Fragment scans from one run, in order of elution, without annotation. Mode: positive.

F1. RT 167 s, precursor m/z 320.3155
63.046 26
71.084 34
85.104 21
89.061 348
102.134 28
107.071 866
200.058 74
260.086 22
303.131 24
303.174 73
303.292 999
320.316 392

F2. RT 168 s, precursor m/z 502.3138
59.062 6
88.113 274
102.130 30
370.360 273
502.321 999

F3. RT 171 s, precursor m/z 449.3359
59.062 999
155.076 23
329.026 33
366.224 70
431.333 38

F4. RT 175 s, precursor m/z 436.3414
88.108 101
113.133 114
121.030 118
133.064 62
149.021 999
167.029 382
195.121 244
229.006 81
261.149 87
279.162 472
316.007 96
377.078 104
391.265 213
391.283 966
400.305 108
401.212 108
419.320 441
419.345 275

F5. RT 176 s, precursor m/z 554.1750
73.048 26
207.031 83
223.064 208
265.023 24
266.999 179
281.050 192
297.085 63
355.070 630
371.102 999
419.185 25
420.188 72
445.124 29
519.138 40
537.154 67
554.174 220

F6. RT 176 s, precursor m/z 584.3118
107.047 38
159.080 183
175.015 63
231.077 57
253.121 48
483.196 133
497.286 20
539.255 903
584.314 999

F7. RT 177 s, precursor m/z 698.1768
498.146 30
521.141 189
594.169 198
637.317 21
638.157 999
638.247 35
638.305 38
638.331 32
656.175 49
698.187 515

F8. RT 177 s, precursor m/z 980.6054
133.085 8
177.117 11
327.206 13
375.198 10
419.250 27
529.341 28
551.314 12
553.245 12
573.368 26
786.995 15
811.506 14
899.534 20
918.511 12
941.569 12
963.559 39
963.596 69
963.624 8
972.088 394
980.608 999

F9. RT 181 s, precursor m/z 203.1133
82.998 999
101.009 819
102.097 85
143.022 194
143.035 226
143.055 710
203.115 867

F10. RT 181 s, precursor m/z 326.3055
57.071 27
59.053 12
70.068 26
71.085 17
88.075 96
88.114 194
89.113 15
95.083 6
100.114 35
102.060 8
102.094 16
102.136 8
117.092 13
165.093 15
181.070 11
183.109 16
225.128 83
225.164 24
241.189 49
242.152 24
266.150 6
308.207 14
308.303 7
309.215 14
309.233 62
309.278 21
326.305 999

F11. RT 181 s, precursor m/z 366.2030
88.114 569
139.012 69
201.047 176
223.109 70
225.138 35
237.145 36
279.094 999
282.183 39
283.181 52
349.245 44
366.202 277

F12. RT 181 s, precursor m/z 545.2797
144.946 21
165.029 51
183.041 138
229.001 334
379.111 135
435.170 999
485.254 23
545.277 398

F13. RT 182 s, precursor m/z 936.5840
89.060 11
133.087 15
177.111 20
185.150 11
243.118 7
309.186 7
309.274 24
331.171 10
375.209 8
406.356 21
503.325 6
529.350 30
531.272 10
533.273 13
554.260 12
573.356 20
637.284 25
652.130 11
652.515 21
652.547 24
679.423 11
876.383 29
876.477 66
899.548 13
899.577 15
919.541 76
919.595 8
928.066 303
933.599 34
936.574 999

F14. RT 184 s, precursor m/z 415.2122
69.035 32
88.113 223
91.053 55
100.116 95
117.064 62
119.084 999
133.068 22
135.083 133
209.079 28
281.132 128
295.190 164
330.238 277
355.103 610
355.261 108
397.210 152
415.214 740

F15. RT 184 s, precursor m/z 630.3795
83.083 12
100.112 141
119.085 98
133.064 24
235.154 24
263.125 40
307.121 16
345.212 14
346.024 32
346.222 22
397.199 85
411.187 22
504.983 12
510.207 20
531.271 499
613.334 14
613.467 11
619.035 30
619.379 11
628.492 11
630.380 999

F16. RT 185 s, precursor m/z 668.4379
59.061 33
309.210 345
310.212 230
323.224 469
324.228 407
383.249 85
384.250 84
415.269 28
606.561 21
607.486 44
607.504 28
607.526 39
608.497 999
650.507 43
651.308 29
651.333 21
668.437 403

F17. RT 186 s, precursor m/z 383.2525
323.226 999
341.236 26
383.256 664

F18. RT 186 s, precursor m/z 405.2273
67.056 7
69.069 10
126.100 13
322.221 36
327.291 47
345.219 117
345.304 51
388.178 23
388.196 6
405.229 999

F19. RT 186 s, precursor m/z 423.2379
59.062 130
84.089 62
112.988 144
153.018 42
156.976 191
170.993 199
173.012 200
185.007 89
341.200 999
363.075 193
363.087 290
363.223 837
382.207 132
382.230 132
405.220 136
405.271 272
405.367 408

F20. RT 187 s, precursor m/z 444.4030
100.113 70
309.212 47
310.213 132
323.226 329
324.229 999
383.245 22
384.253 153
384.287 45
444.407 47

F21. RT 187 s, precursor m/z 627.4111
59.060 66
59.066 20
219.176 999
282.164 66
286.312 112
444.395 111
567.234 189
567.273 63
567.347 63
610.379 130

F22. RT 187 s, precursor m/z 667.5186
309.210 184
323.226 294
341.239 8
383.245 38
607.499 275
667.519 999

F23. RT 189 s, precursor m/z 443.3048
309.211 196
323.227 999
341.236 25
383.248 174
383.282 45

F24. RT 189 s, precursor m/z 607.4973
323.225 999
341.237 23
607.499 911

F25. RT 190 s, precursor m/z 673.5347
329.243 999
367.283 173
389.261 59
613.503 64
673.535 634

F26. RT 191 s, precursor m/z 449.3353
59.063 459
104.993 86
137.014 22
147.022 23
315.222 118
348.185 20
356.075 57
367.281 999
372.101 76
389.258 483
393.078 82
449.336 821

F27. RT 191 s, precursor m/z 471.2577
166.042 10
323.227 54
327.074 15
327.288 61
328.075 35
328.293 377
370.125 41
370.143 13
383.238 10
412.159 19
412.177 36
413.261 32
413.281 13
413.299 13
435.290 14
436.291 294
453.311 24
454.227 126
454.306 85
471.256 999

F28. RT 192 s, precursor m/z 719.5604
140.068 11
184.072 19
329.246 42
375.291 9
413.269 152
621.240 8
659.286 180
677.298 15
677.315 5
717.273 11
719.557 999

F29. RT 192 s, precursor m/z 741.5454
177.111 31
184.072 111
185.074 53
220.174 35
285.158 33
303.163 41
323.233 35
391.296 58
397.164 175
397.216 82
397.293 999
397.333 35
413.267 147
414.280 36
415.235 36
457.279 108
457.314 113
558.499 138
607.455 58
621.353 44
659.287 60
667.450 45
667.487 45
668.466 300
681.409 76
681.425 99
681.480 127
681.521 644
682.342 61
682.443 61
682.477 153
705.466 212
723.469 73
723.529 94
724.448 94
737.198 32

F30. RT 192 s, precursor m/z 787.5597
184.075 51
309.208 173
383.244 102
401.262 52
443.224 21
443.268 905
475.283 29
503.207 86
635.488 65
653.505 76
667.515 84
705.463 42
727.435 26
727.465 55
727.492 22
727.541 271
770.384 21
787.561 999

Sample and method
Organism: Rattus norvegicus
Sample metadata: material: plasma; strain: low capacity runner (LCR); method: RP LC-QTOF; sex: Male; time: 4 week of age; treatment: untrained control
Project: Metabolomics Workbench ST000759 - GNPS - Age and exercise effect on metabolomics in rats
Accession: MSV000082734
